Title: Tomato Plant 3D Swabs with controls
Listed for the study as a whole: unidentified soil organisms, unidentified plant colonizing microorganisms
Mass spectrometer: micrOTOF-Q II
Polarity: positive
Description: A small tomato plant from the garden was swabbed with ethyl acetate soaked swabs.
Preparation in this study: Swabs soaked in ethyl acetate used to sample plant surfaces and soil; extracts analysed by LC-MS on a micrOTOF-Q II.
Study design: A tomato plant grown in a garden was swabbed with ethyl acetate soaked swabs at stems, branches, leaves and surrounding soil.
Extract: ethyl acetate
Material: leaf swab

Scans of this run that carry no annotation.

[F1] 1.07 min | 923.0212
249.9099 165
259.9305 205
319.9298 178
321.9258 199
433.9381 155
453.9450 431
543.9379 195
565.9641 505
585.3466 141
657.9821 222
677.9763 912
678.9707 242
789.9921 999
790.9937 357

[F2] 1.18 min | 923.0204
247.9324 147
299.9334 188
321.9271 179
348.9808 135
433.9387 135
451.9335 144
453.9501 149
545.9614 130
565.9531 301
566.9485 135
677.9767 330
789.9877 590
790.9963 196
923.0152 999

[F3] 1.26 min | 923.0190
319.9372 169
321.9331 247
342.9670 132
414.9471 145
431.9419 167
453.9504 145
454.9464 126
565.9661 368
677.9770 999
678.9623 199
679.9729 129
789.9860 451
790.9866 266
923.0133 924

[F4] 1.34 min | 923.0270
319.9328 183
321.9385 325
341.9348 173
449.4072 149
543.9539 143
545.9575 286
563.9573 179
565.9598 451
657.9644 203
658.9768 146
677.9827 999
678.9792 262
789.9986 664
923.0192 770

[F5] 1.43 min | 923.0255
232.9225 103
238.9538 127
247.9396 105
321.9314 254
433.9467 371
451.9512 110
453.9577 333
545.9382 237
565.9678 182
657.9841 137
677.9814 498
678.9771 151
789.9890 999
790.9856 187

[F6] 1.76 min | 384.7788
123.1141 223
184.1606 203
193.1407 468
202.1110 568
228.1266 189
234.1805 460
284.1875 512
285.1771 257
302.1962 321
314.7157 321
324.2203 355
334.7298 903
335.2286 646
384.7784 999

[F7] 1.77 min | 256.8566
123.1172 52
128.1077 67
143.0937 220
145.0522 354
162.0813 86
165.1124 67
185.1729 63
193.1434 151
202.1100 999
203.1111 235
218.9139 54
236.9505 121
240.9395 84
245.1490 115

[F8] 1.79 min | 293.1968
123.1185 127
124.1225 38
128.1083 34
143.0913 19
145.0513 266
162.0781 26
184.1713 21
193.1415 380
194.1418 30
202.1099 999
203.1121 86
206.1466 40
228.1290 30
284.1845 45

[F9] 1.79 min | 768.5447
123.1173 64
128.1089 77
184.1714 81
302.1931 194
303.2050 88
324.2180 114
345.2450 62
385.2731 453
386.2780 133
387.2723 68
467.3483 243
468.3445 109
585.3671 229
768.5357 999

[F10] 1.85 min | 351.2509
123.1204 113
145.0519 126
184.1680 105
193.1429 398
202.1108 999
203.1103 204
234.1791 188
284.1869 187
285.1892 105
302.1965 363
324.2121 253
325.2180 127
334.7292 213
345.2363 232

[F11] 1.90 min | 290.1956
123.1171 208
126.0590 83
143.0918 203
145.0494 422
162.0764 120
169.0902 74
184.1306 131
193.1411 228
202.1102 999
227.1429 114
234.1796 115
245.1508 93
284.1834 143
285.1780 81

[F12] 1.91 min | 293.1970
123.1184 199
143.0928 525
145.0507 503
156.1049 99
159.0662 203
184.1360 257
202.1101 999
203.1130 165
216.1246 409
227.1413 135
245.1532 374
250.1547 110
284.1885 88
285.1875 99
